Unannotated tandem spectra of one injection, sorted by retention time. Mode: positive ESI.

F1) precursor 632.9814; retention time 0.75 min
304.964:100.0%,
104.987:23.4%,
386.968:17.1%,
222.961:12.3%,
64.974:11.2%,
434.214:8.9%,
139.031:5.7%,
468.959:5.5%,
253.141:5.3%,
281.067:5.3%,
140.062:5.0%,
301.991:4.1%

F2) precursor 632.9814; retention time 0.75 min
468.970:100.0%,
386.964:49.0%,
304.965:46.3%,
550.974:30.9%,
183.059:20.8%,
140.062:12.8%,
502.989:10.2%,
550.885:9.8%,
573.283:8.3%,
387.901:7.8%,
492.953:7.5%,
426.837:6.2%,
597.018:5.7%,
222.964:5.6%

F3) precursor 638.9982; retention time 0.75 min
228.977:100.0%,
64.973:13.7%,
186.991:12.7%,
392.985:7.8%,
268.992:5.3%,
229.042:4.5%,
296.154:3.2%,
501.944:2.6%,
221.013:2.0%

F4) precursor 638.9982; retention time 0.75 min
474.992:100.0%,
392.987:92.4%,
556.988:64.6%,
228.977:44.9%,
475.995:19.6%,
235.091:19.2%,
425.066:18.9%,
268.995:18.8%,
311.989:15.2%,
393.991:11.7%,
379.168:10.5%,
344.974:8.1%,
140.062:6.7%

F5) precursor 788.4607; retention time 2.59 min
123.041:100.0%,
716.285:63.3%,
319.185:51.6%,
621.333:42.2%,
143.073:35.2%,
109.028:34.6%,
243.123:33.8%,
95.047:32.3%,
597.343:22.2%,
101.060:19.4%,
175.142:5.2%

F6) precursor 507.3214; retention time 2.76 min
251.164:100.0%,
209.119:57.1%,
281.177:15.7%,
283.175:8.6%,
449.255:7.7%,
499.358:3.2%,
343.097:2.8%,
251.727:2.7%

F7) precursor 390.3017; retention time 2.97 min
373.306:100.0%,
372.287:66.3%,
205.058:42.8%,
390.299:40.8%,
341.276:33.0%,
275.199:12.7%

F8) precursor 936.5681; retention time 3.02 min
936.572:100.0%,
133.085:27.9%,
815.497:13.6%,
919.530:9.1%,
845.347:8.9%

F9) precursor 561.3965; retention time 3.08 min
561.400:100.0%,
71.087:30.0%,
371.257:13.2%,
526.896:12.8%,
295.188:11.2%,
71.059:9.7%,
465.385:5.0%

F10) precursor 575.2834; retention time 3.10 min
575.281:100.0%,
121.059:38.7%,
559.377:34.8%,
89.058:29.7%,
177.114:25.1%,
245.151:23.4%,
82.943:19.5%,
133.087:14.4%,
73.069:5.4%

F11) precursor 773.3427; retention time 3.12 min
773.344:100.0%,
737.363:19.6%,
294.134:11.8%,
693.470:11.1%,
700.300:10.9%

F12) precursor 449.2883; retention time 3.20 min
449.287:100.0%,
337.168:27.1%,
135.080:17.4%,
216.858:17.2%,
283.264:11.8%,
123.043:10.8%,
368.211:7.8%,
112.999:5.4%

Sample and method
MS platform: 6560 Q-TOF LC/MS
Study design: Untargeted LC-HRMS lipidomics platform applied to zebrafish liver tissue.
This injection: run type: pooled QC
Dataset: Lipidomics of zebrafish liver tissues
Tags: lipidomics
Repository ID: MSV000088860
